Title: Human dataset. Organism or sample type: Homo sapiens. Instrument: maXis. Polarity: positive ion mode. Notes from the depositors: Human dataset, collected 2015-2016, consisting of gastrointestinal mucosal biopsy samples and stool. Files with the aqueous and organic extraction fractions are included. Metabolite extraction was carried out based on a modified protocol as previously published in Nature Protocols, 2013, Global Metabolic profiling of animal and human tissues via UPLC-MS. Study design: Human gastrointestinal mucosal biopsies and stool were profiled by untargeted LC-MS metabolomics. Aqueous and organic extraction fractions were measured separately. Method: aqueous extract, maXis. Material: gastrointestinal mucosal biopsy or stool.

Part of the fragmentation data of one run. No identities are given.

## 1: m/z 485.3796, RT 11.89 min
mass/charge    Height
121.0632       69
149.0902       66
175.1402       93
182.9919       80
186.9361       67
195.0617       71
197.0210       80
210.9615       79
234.0577       76
234.9131       70
259.9598       83
260.7585       81
260.9383       70
275.9440       69
277.1505       74
296.1594       64
306.0027       90
323.3924       81
347.1504       70
353.7982       64
371.2328       65
382.1932       69
397.8636       67
416.1934       63
444.2799       65
448.1092       67
470.4077       64
485.3825       999

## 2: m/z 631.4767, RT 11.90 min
mass/charge    Height
147.0032       34
158.9946       45
175.1404       42
180.8767       45
187.1212       39
194.9953       42
199.0254       50
218.0798       35
264.2692       35
265.2104       38
280.9395       36
289.9361       38
301.1367       36
327.2329       51
330.8815       38
331.1130       68
336.1870       75
339.2281       45
351.2597       40
357.0626       39
391.1877       35
444.0081       35
477.5659       39
481.2770       36
534.9057       37
569.1251       36
629.4055       35
631.4766       999

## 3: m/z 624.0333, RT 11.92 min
mass/charge    Height
125.9908       12
274.9341       12
287.9469       18
289.9437       16
290.9288       11
331.9544       32
349.9677       11
351.9610       22
373.9658       13
393.9725       41
395.9678       10
413.9733       31
415.9719       27
455.9888       25
457.9856       14
475.9926       49
476.9994       11
477.9916       78
540.0059       153
541.0039       22
558.0159       54
622.0297       999
624.0336       30

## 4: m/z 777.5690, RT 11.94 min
mass/charge    Height
142.9488       44
143.1128       44
157.0878       50
169.7994       53
170.2089       52
184.0770       87
189.1687       49
213.0328       45
225.0505       50
290.1391       46
318.1771       48
319.0037       44
339.3085       47
362.0453       44
408.1791       45
423.0670       51
488.1798       44
511.2039       43
533.1646       46
582.3170       53
591.9644       44
597.3983       50
600.4775       49
632.6509       44
707.4879       47
769.7399       50
775.1761       44
777.5632       999

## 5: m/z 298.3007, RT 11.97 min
mass/charge    Height
98.1041        123
107.0857       141
108.1270       160
109.0910       156
109.1152       136
114.0917       130
115.9600       113
117.9606       141
137.0887       143
153.1317       145
157.1051       136
165.9744       111
182.1481       124
186.9247       119
192.8697       111
195.8725       130
197.1192       117
197.8862       117
203.8706       134
210.1385       113
213.9534       110
214.8906       115
215.8843       156
233.8882       212
235.8993       117
242.9521       117
257.2364       186
298.2982       999

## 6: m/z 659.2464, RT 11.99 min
mass/charge    Height
117.0797       27
147.0688       33
165.0797       28
211.1277       27
233.1627       27
247.0051       28
252.9888       34
257.1825       38
277.1668       36
293.9596       29
296.1208       31
327.2122       27
349.2488       36
361.2821       29
379.2380       29
391.1512       41
404.0043       28
411.7559       27
421.2440       29
429.2697       32
451.7415       27
526.1596       46
581.2742       28
583.2181       52
616.1411       30
638.2467       39
657.1576       31
659.2452       999

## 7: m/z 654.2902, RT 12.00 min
mass/charge    Height
111.9920       72
112.9512       70
169.0150       79
189.1528       110
215.1351       77
216.0428       68
239.0247       123
332.1621       79
337.0026       106
380.9004       82
393.0607       325
394.0503       103
469.0983       117
525.1473       454
525.2324       70
526.1451       151
531.4442       74
555.0658       75
579.2537       73
581.2076       999
581.5043       73
582.2117       485
582.2750       72
583.2049       146
613.2300       72
637.2668       699
638.2682       513
639.2620       121

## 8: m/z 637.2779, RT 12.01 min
mass/charge    Height
138.0515       34
147.1098       192
148.1135       45
159.0696       39
161.1274       44
175.0061       32
224.0756       30
227.0388       46
239.0375       163
260.9743       44
295.0945       78
337.0096       575
338.0128       75
352.1522       37
355.0141       31
393.0692       631
394.0726       108
395.0786       63
413.0293       47
469.0926       109
470.1003       71
525.1552       512
526.1584       289
527.1719       47
581.2175       999
582.2198       371
583.2352       69
637.2775       435

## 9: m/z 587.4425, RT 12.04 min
mass/charge    Height
140.0713       24
172.0019       24
176.0754       27
194.1244       30
223.9480       22
261.0565       26
274.9405       29
286.1297       23
287.1528       28
291.2293       22
291.9863       31
300.1259       22
301.1283       24
301.2532       29
321.2394       26
322.2413       24
345.0799       40
353.2773       28
364.1457       23
393.9937       24
409.9861       23
429.0385       23
549.3322       24
582.7111       24
583.0518       25
584.2812       26
585.3916       43
587.4434       999

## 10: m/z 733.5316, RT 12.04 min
mass/charge    Height
83.9076        48
179.1058       42
184.0685       64
205.0814       41
213.2222       38
215.1451       47
220.2275       49
234.1091       39
239.0129       41
287.0281       44
293.2001       38
381.3100       39
405.2706       36
443.7960       38
468.1531       40
479.7939       37
549.4720       44
576.9865       45
626.5663       44
651.9195       41
655.3651       39
677.3305       39
690.9835       39
700.7995       41
707.2656       38
710.4039       36
727.0137       43
733.5301       999

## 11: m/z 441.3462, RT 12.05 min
mass/charge    Height
130.9669       72
145.1007       69
151.0923       83
155.0393       70
155.9862       67
172.1360       72
181.0517       64
188.0112       56
189.0201       79
198.9677       61
201.1804       80
201.9847       64
231.0595       68
238.1256       62
244.0793       58
251.0756       87
264.1003       69
277.0473       62
281.0851       69
301.0911       57
345.1796       73
347.3693       70
379.3330       57
399.2745       113
405.3586       63
438.2483       58
439.3892       68
441.3489       999

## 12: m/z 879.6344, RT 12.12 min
mass/charge    Height
116.0614       96
197.1325       87
203.0058       84
254.1151       78
254.7905       75
257.2554       85
327.2319       79
337.1475       99
341.3175       102
363.1576       91
391.3718       76
396.8450       84
413.1654       78
441.3766       106
469.2354       90
473.3392       84
475.2700       81
539.3550       75
596.0621       75
627.8793       87
642.7695       81
664.1764       87
683.9415       79
702.0358       91
734.1157       88
768.4819       81
877.8574       76
879.6373       999

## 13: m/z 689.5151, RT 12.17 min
mass/charge    Height
111.0708       33
117.0927       57
152.9987       31
184.0782       57
184.8923       32
198.9731       35
213.2221       33
243.9583       37
270.9442       29
285.0753       29
309.8567       30
325.7950       30
327.2441       34
352.0650       29
372.9001       38
383.2582       33
390.2437       36
420.1764       35
428.8794       37
432.8404       28
447.2673       42
478.1775       47
517.0349       28
523.2729       28
623.0518       31
650.3405       30
652.1362       31
689.5154       999

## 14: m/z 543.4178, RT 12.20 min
mass/charge    Height
104.0481       46
109.1021       44
112.1230       44
116.9153       50
119.0810       41
127.0808       43
133.0677       46
139.0307       47
154.0012       51
201.0028       41
223.1678       47
231.8853       47
233.1341       56
254.9492       43
266.0783       41
301.1381       41
321.2511       54
333.8308       44
347.2001       47
352.2146       42
357.2499       47
364.0788       44
378.1701       42
385.2888       41
454.7269       45
488.3506       47
540.5225       41
543.4208       999

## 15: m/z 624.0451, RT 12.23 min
mass/charge    Height
125.9941       11
269.9416       11
287.9541       15
289.9454       20
290.9337       11
331.9590       28
349.9675       14
351.9666       18
353.9605       10
393.9780       45
413.9813       30
415.9788       34
455.9938       40
457.9899       12
475.9989       49
477.9964       60
478.9952       10
540.0153       160
541.0179       37
558.0269       58
559.0291       11
622.0383       999
624.0414       36

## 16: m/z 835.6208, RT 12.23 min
mass/charge    Height
169.0980       53
184.0741       100
198.0744       48
214.2368       51
252.0761       36
259.2559       40
261.1059       36
274.1350       44
287.2959       46
297.2937       36
312.7340       39
351.2581       44
367.0449       36
415.3039       38
425.9727       41
504.2105       48
505.4074       52
509.2130       50
519.2332       39
522.0634       52
534.8533       38
542.4839       38
602.7288       38
648.6235       46
661.0041       40
771.9307       36
832.7114       43
835.6259       999

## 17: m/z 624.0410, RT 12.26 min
mass/charge    Height
248.9825       14
269.9405       11
274.9349       14
287.9517       11
289.9470       18
290.9283       15
291.9414       13
311.9533       14
329.9652       15
331.9578       27
333.9515       13
351.9658       23
352.9546       10
353.9625       15
373.9675       11
393.9755       43
413.9829       36
415.9775       40
455.9937       41
457.9927       18
476.0014       39
477.9977       85
478.9980       15
540.0132       185
541.0121       19
558.0256       64
622.0381       999
624.0452       31

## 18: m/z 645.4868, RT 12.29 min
mass/charge    Height
124.0868       56
139.9884       55
143.9818       62
156.0057       66
182.8841       64
211.1410       72
213.1873       62
237.0441       54
281.0721       64
311.1772       63
316.2965       56
321.2632       94
326.1575       65
327.2256       67
332.1873       67
340.3045       67
344.0218       62
347.2924       95
365.1391       67
376.8990       56
414.9327       59
446.9228       59
471.1791       71
509.9677       62
534.9872       66
566.5990       57
583.5252       59
645.4957       999

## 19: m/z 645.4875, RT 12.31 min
mass/charge    Height
100.0223       46
108.0436       48
181.9821       46
197.0153       42
204.0238       41
207.1332       54
228.9193       41
231.0083       43
254.1372       41
256.0135       42
266.1787       42
279.2590       45
297.0561       44
308.1622       46
317.2058       69
321.2118       43
341.2000       72
361.1981       50
361.2358       45
361.2698       48
413.2139       44
456.8273       48
525.7041       44
538.5797       52
560.0698       57
584.8851       43
600.7738       57
645.4882       999

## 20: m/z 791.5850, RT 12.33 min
mass/charge    Height
110.1010       39
110.9997       32
125.0022       33
134.0901       31
144.0774       33
152.0709       33
163.0046       36
177.1108       50
184.0743       145
185.0713       52
197.1326       38
241.1693       34
265.2554       33
280.9725       41
320.8523       32
339.0227       32
356.3977       39
433.2670       33
464.3399       32
478.1086       31
519.3931       39
520.2753       30
605.5533       76
607.5726       33
711.0182       35
788.6261       52
789.5684       31
791.5807       999

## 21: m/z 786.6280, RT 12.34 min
mass/charge    Height
97.0979        98
111.1233       109
113.1292       116
117.0852       149
124.9987       98
127.1480       193
150.1162       100
154.1370       109
177.1153       250
184.0740       999
213.2192       143
219.1611       165
241.2505       112
251.1769       109
285.2915       96
302.2797       133
329.2308       100
330.3174       96
337.1003       104
337.2782       100
352.2072       111
441.1264       111
443.7814       101
471.1926       100
491.3335       100
519.4112       106
520.2632       117
573.9097       106

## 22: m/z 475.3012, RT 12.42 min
mass/charge    Height
94.9620        41
147.0816       39
147.1242       56
170.0264       48
198.0903       41
221.1897       44
251.0492       866
252.0544       251
253.1902       39
287.1261       41
290.1994       40
292.0580       42
307.1121       999
308.1120       245
308.1955       46
309.1186       60
339.2897       46
341.3035       66
362.8774       49
363.1745       963
364.1753       269
365.1819       88
398.2563       41
419.2327       106
420.2460       51
430.2397       47
457.3167       42
473.2516       41

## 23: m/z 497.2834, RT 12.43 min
mass/charge    Height
96.0868        67
107.0471       76
154.9936       61
177.1576       58
181.0494       54
197.0621       57
227.2437       66
230.1384       54
231.2011       70
250.0843       56
286.9712       53
288.1780       54
290.9482       57
292.9555       60
307.3112       55
335.1613       60
367.3403       52
367.7176       52
386.1633       75
391.3013       58
394.0704       58
440.9138       60
441.2189       227
443.3965       60
453.3466       52
477.8396       53
495.2500       65
497.2850       999

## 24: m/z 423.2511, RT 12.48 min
mass/charge    Height
116.9728       301
130.9995       222
155.0086       247
156.9818       261
158.9944       999
160.9857       370
167.0374       365
170.9941       816
173.0105       763
174.9914       909
177.0058       229
181.0505       515
184.9861       615
185.0049       321
186.9864       368
187.0055       248
189.0050       472
191.0230       287
199.0014       363
199.0115       245
199.0257       294
203.0232       243
255.0858       243
341.1985       513
343.1948       331
359.2082       552
361.2024       266
395.2298       270

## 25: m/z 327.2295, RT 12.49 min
mass/charge    Height
95.0851        107
110.1050       134
137.0594       138
140.0778       107
145.0978       114
149.0196       105
153.1266       112
160.0184       103
161.1292       105
167.1185       119
174.1339       103
187.1451       109
190.8864       123
203.8675       159
215.2072       114
215.8876       112
216.0030       114
243.8842       172
244.8968       152
245.2079       114
247.2009       118
256.2601       217
284.3105       130
285.2795       340
301.2122       107
304.2722       114
325.2189       112
327.2286       999

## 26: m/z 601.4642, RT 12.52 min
mass/charge    Height
127.0873       42
165.0919       46
184.0822       60
199.9443       52
263.1805       46
273.2786       42
285.2933       43
293.0812       50
295.1642       42
319.2869       48
323.2595       46
324.2180       43
328.2263       47
333.2603       42
335.1761       50
345.7343       46
347.0254       49
353.1733       47
356.9263       62
439.2071       51
461.1491       44
462.1271       43
463.2859       44
467.3593       50
502.0218       48
558.0105       53
558.5037       46
601.4612       999

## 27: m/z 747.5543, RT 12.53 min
mass/charge    Height
113.1311       56
155.0635       58
169.1905       52
170.1981       70
172.9998       59
184.0713       459
190.1126       57
193.8500       58
210.1160       62
218.0380       66
239.8094       71
304.9633       59
308.2839       51
323.2416       51
368.0829       63
370.1910       56
374.1561       67
387.1788       62
405.3316       62
478.9685       60
497.2676       58
519.2694       55
540.0099       58
599.2344       55
613.8865       56
631.9243       63
661.0849       62
747.5561       999

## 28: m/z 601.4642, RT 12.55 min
mass/charge    Height
112.0849       56
155.0116       62
157.1198       55
192.8688       55
282.8410       53
294.2122       74
294.7170       56
307.1507       53
313.1754       53
315.2366       56
321.2321       62
355.2497       66
359.1304       64
359.1869       53
365.1562       88
367.4502       60
377.2037       52
406.9254       54
418.8164       52
419.2437       53
434.0030       52
509.3077       57
523.2863       53
542.3962       60
547.1516       67
569.2419       61
598.4514       55
601.4625       999

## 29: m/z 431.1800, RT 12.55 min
mass/charge    Height
95.0848        99
119.0830       129
126.0474       110
133.9242       103
134.9683       101
135.9677       116
163.1490       104
165.0909       118
170.9970       127
173.9712       110
190.9632       108
193.1173       112
221.0965       110
221.1279       101
235.0985       108
255.2060       104
321.1829       106
323.2453       182
331.1771       112
343.1778       104
348.1707       165
358.1855       104
360.1859       125
400.2732       110
401.1217       110
416.1550       171
429.2415       125
431.1764       999

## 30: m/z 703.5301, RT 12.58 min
mass/charge    Height
147.0654       49
177.1242       50
184.0738       97
185.0057       50
187.0255       52
202.0353       52
234.1333       61
239.1204       47
263.2419       47
265.1222       62
268.9975       46
282.1160       50
282.1661       53
307.3040       50
321.2257       52
333.9247       56
335.1463       53
338.1844       101
339.1920       70
339.2820       48
341.2400       48
356.1945       47
379.2952       54
396.3418       49
495.2795       54
557.1893       51
585.0480       70
703.5307       999

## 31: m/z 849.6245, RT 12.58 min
mass/charge    Height
117.0850       38
145.0738       45
173.1254       47
177.1158       37
184.0744       37
185.0868       40
230.1267       51
235.1442       40
243.1082       44
243.2570       41
291.8270       38
337.2623       39
396.0451       40
402.9740       46
459.7672       45
477.3083       42
481.0809       41
508.8682       39
519.2672       80
520.2762       58
521.2375       47
643.9839       38
644.7206       46
648.3900       42
723.4363       38
794.4186       39
837.8276       36
849.6250       999

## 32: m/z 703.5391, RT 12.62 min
mass/charge    Height
109.9788       45
142.0038       42
177.9925       40
184.0180       47
184.0730       120
210.1221       52
242.0994       45
270.0883       43
273.8286       42
284.1204       42
287.8584       48
342.0056       47
354.8655       43
356.1773       44
356.2206       54
358.2202       41
361.1729       54
362.3184       55
362.3524       40
363.2614       64
365.1199       42
365.3174       41
382.2216       47
417.9405       48
440.8525       42
468.8432       42
616.9038       46
703.5379       999

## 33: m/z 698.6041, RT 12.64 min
mass/charge    Height
105.8870       76
109.1042       71
111.0835       71
119.0899       72
129.0585       86
144.0781       70
147.1054       125
169.1924       76
174.0935       76
184.0919       93
210.0466       73
221.1633       72
225.0528       86
257.2549       181
275.0537       71
285.2890       77
315.3031       178
316.3004       110
321.2420       85
337.1422       79
359.2803       73
360.3362       999
361.3377       403
362.3367       102
365.9118       90
534.9391       73
622.0892       98
632.5993       74

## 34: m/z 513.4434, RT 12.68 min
mass/charge    Height
109.1068       63
113.0095       66
125.1065       66
137.1472       63
146.9881       68
171.9823       56
190.9782       58
206.0862       53
213.0122       68
228.2515       51
247.1105       60
263.2588       59
283.2816       93
284.2842       56
293.9958       59
312.9950       52
341.2398       61
341.7357       56
363.1958       57
392.0771       52
458.4295       55
464.5274       67
473.3950       53
510.3862       57
511.3502       79
511.5590       66
511.7254       54
513.4434       999

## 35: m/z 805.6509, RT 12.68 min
mass/charge    Height
100.0823       47
117.0989       46
125.0056       62
135.1271       52
140.0797       50
155.0760       55
156.1124       43
159.0344       55
166.0695       55
177.1271       61
183.9727       51
184.0863       111
185.0879       45
221.2012       59
241.0238       51
258.2711       46
260.0658       49
275.9579       43
279.1371       55
308.1572       55
331.3170       46
362.1773       53
411.7300       77
420.2806       47
519.3032       58
622.0797       48
713.9597       51
805.6502       999

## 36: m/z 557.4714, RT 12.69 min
mass/charge    Height
111.1219       63
144.0840       70
172.9875       56
179.0796       62
181.0750       63
219.8964       60
220.8614       53
223.0559       69
229.1744       62
229.9304       55
231.9120       55
234.9369       59
249.1991       55
272.9677       59
278.2080       56
289.1590       54
290.1942       57
358.0806       58
376.7957       57
385.7539       54
405.8542       69
407.8630       68
454.2045       63
455.2812       54
476.6920       56
497.1268       70
497.3150       76
557.4713       999

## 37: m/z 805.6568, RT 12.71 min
mass/charge    Height
153.1296       48
169.2076       40
184.0856       184
191.0202       43
213.0363       43
218.1087       48
219.1580       45
221.1460       45
238.1234       45
286.2873       42
301.3086       44
302.2841       38
319.2022       38
327.2236       43
330.3212       37
332.3076       43
342.2076       38
386.3100       38
447.3523       43
471.4051       43
474.2028       43
481.2793       44
556.8519       39
607.6010       39
620.0956       43
663.5140       38
803.0402       37
805.6538       999

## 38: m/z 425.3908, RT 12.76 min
mass/charge    Height
131.0082       63
155.0226       89
155.0531       85
156.9894       83
157.0291       111
159.0056       130
169.0445       130
171.0056       203
172.1279       68
173.0282       124
175.0079       91
177.0011       68
183.0571       83
185.0027       144
185.0240       74
186.9908       69
187.0192       80
189.0231       113
195.0808       76
199.0347       60
201.0305       61
214.0722       63
255.0921       77
269.1233       91
341.2286       68
343.2169       74
361.2436       83
425.3917       999

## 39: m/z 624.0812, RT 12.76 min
mass/charge    Height
126.0001       13
245.9547       12
269.9566       11
287.9681       13
289.9652       17
291.9612       10
331.9773       23
333.9752       10
351.9868       17
353.9845       14
373.9937       13
394.0005       44
396.0007       10
414.0077       34
416.0025       24
456.0224       46
458.0176       13
476.0269       43
478.0247       66
479.0251       12
540.0466       180
541.0547       23
558.0582       47
559.0609       11
622.0760       999
624.0801       36

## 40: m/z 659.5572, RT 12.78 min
mass/charge    Height
119.0965       69
139.9944       79
155.0977       93
176.1491       74
184.9901       69
189.1280       82
190.9057       89
192.0810       81
258.9386       77
286.2527       86
302.8451       73
319.2575       77
329.2698       74
343.2814       73
351.2903       73
353.1631       70
398.9884       72
428.8708       74
518.0715       70
520.5547       147
535.2360       79
544.1288       70
568.0956       73
593.5956       69
607.1700       79
636.2827       70
656.8728       70
659.5586       999

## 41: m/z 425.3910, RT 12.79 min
mass/charge    Height
109.1124       104
113.9363       85
116.9984       92
124.0830       95
131.0077       82
141.0383       85
149.0068       87
153.0646       95
153.9973       85
155.0458       103
157.0239       121
159.0055       139
161.0074       122
167.0472       120
169.0392       140
171.0041       160
173.0007       251
175.0024       202
175.0173       133
177.0163       246
181.0674       147
184.9985       102
185.0224       126
189.0184       138
191.0169       121
257.0996       93
343.2288       109
425.3902       999

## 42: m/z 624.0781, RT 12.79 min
mass/charge    Height
269.9563       15
274.9470       11
287.9717       13
289.9660       20
290.9510       12
331.9783       25
333.9745       18
351.9859       15
373.9964       10
392.0041       11
394.0023       46
414.0081       22
416.0026       36
416.9963       12
456.0193       45
476.0316       46
478.0249       66
540.0477       157
541.0500       19
558.0565       62
622.0764       999
624.0805       40

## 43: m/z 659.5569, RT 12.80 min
mass/charge    Height
102.0742       90
136.0779       75
161.1012       57
191.0329       57
224.1318       59
259.1212       72
270.1541       57
278.9548       57
282.9330       62
284.8354       60
286.2563       77
291.2470       66
310.0624       88
316.1475       57
321.2829       65
323.2273       64
350.8920       64
361.1537       67
377.3246       64
383.3771       65
394.9806       70
477.1671       79
481.2575       65
518.1600       69
520.2828       62
520.5292       81
643.5594       84
659.5553       999

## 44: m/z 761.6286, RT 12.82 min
mass/charge    Height
104.1101       108
114.1437       52
184.0872       488
185.0883       73
186.2241       67
254.1646       75
267.1485       77
292.9593       67
300.0721       54
337.3026       63
339.2476       55
344.2969       57
348.3216       52
349.9671       53
379.9923       55
381.3575       53
388.2163       59
459.1822       77
465.3365       58
547.5488       72
577.5698       63
578.5693       52
605.2679       72
607.7401       59
619.5173       58
675.7277       59
759.0812       65
761.6254       999

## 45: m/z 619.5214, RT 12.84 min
mass/charge    Height
125.9976       84
245.9513       60
267.9488       59
269.9510       63
287.9615       63
289.9573       65
290.9450       58
291.9565       64
327.9762       60
329.9741       55
331.9693       112
339.2667       126
351.9845       115
353.9725       62
373.9802       60
393.9883       178
395.9849       69
413.9987       149
415.9928       136
456.0123       200
476.0193       208
478.0131       388
479.0127       56
540.0338       999
541.0374       101
558.0407       277
559.0490       57
619.5234       149

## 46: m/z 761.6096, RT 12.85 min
mass/charge    Height
142.9534       42
149.1074       48
177.1249       49
184.0823       501
185.0829       49
209.0592       44
264.2787       55
284.9556       42
300.2866       44
309.0228       42
319.2466       49
341.3081       51
351.2629       42
353.1095       44
361.2526       75
383.2000       44
395.7807       47
443.1338       53
456.8079       53
511.1435       49
551.1301       47
578.5308       52
591.2875       47
641.5138       46
672.9063       53
758.0698       46
759.6249       56
761.6136       999

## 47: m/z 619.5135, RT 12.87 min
mass/charge    Height
125.9961       50
269.9499       68
274.9428       60
289.9550       82
290.9382       65
329.9676       55
331.9662       153
336.9565       57
339.2631       135
351.9748       130
352.9604       68
353.9632       84
373.9774       49
391.9930       48
393.9825       191
395.9848       70
413.9939       138
415.9876       144
456.0018       171
458.0022       91
476.0072       191
478.0059       461
478.9963       55
540.0247       999
541.0259       94
558.0354       397
559.0447       47
619.5125       100

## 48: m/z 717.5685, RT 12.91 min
mass/charge    Height
125.0050       60
156.9658       63
184.0790       120
184.1182       53
208.0795       57
215.1581       54
245.1446       106
264.2753       148
284.8265       55
342.2180       61
365.2864       53
372.8091       67
380.8816       69
382.8704       59
389.2519       65
408.1358       62
426.3248       69
456.7234       87
482.3800       55
485.3270       65
518.6038       59
519.2843       90
520.8606       71
538.5441       142
557.4335       54
588.4915       57
648.1237       60
717.5704       999

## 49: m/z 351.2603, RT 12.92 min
mass/charge    Height
96.0828        71
98.9910        131
104.1088       79
107.0902       110
121.1061       61
123.1181       67
125.0024       168
126.1316       60
139.1449       71
147.1230       87
156.1768       77
158.9714       64
167.0362       77
183.0537       66
184.0791       999
185.0848       71
187.0774       61
194.1965       63
231.1783       58
247.2522       58
253.1064       62
253.1602       65
264.2768       593
265.1239       63
265.2812       233
266.2889       95
281.1206       64
349.3099       60

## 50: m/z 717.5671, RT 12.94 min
mass/charge    Height
125.0357       113
184.0771       310
184.1256       92
189.0128       91
190.1294       110
247.2491       89
253.2931       134
257.2726       86
264.2836       298
265.2787       102
282.2832       94
283.2711       92
302.1536       113
316.1222       91
327.2236       94
351.1066       100
360.1781       119
367.7016       97
368.9949       97
389.8198       100
398.7162       107
444.3332       97
518.5109       110
536.5091       115
542.5073       91
543.1631       87
651.1816       99
717.5685       999

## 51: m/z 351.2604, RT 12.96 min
mass/charge    Height
72.0327        100
104.1126       126
107.0899       77
121.1078       81
125.0018       205
135.1175       72
148.0982       87
153.0299       80
169.1334       92
179.1422       65
184.0771       725
193.1088       71
207.2188       63
223.2050       71
225.1217       65
241.1508       89
241.1754       81
257.2239       92
264.2751       999
265.0939       90
265.2787       252
276.0535       117
286.1311       96
287.2384       63
315.1853       63
317.2036       63
343.0510       92
349.1490       67
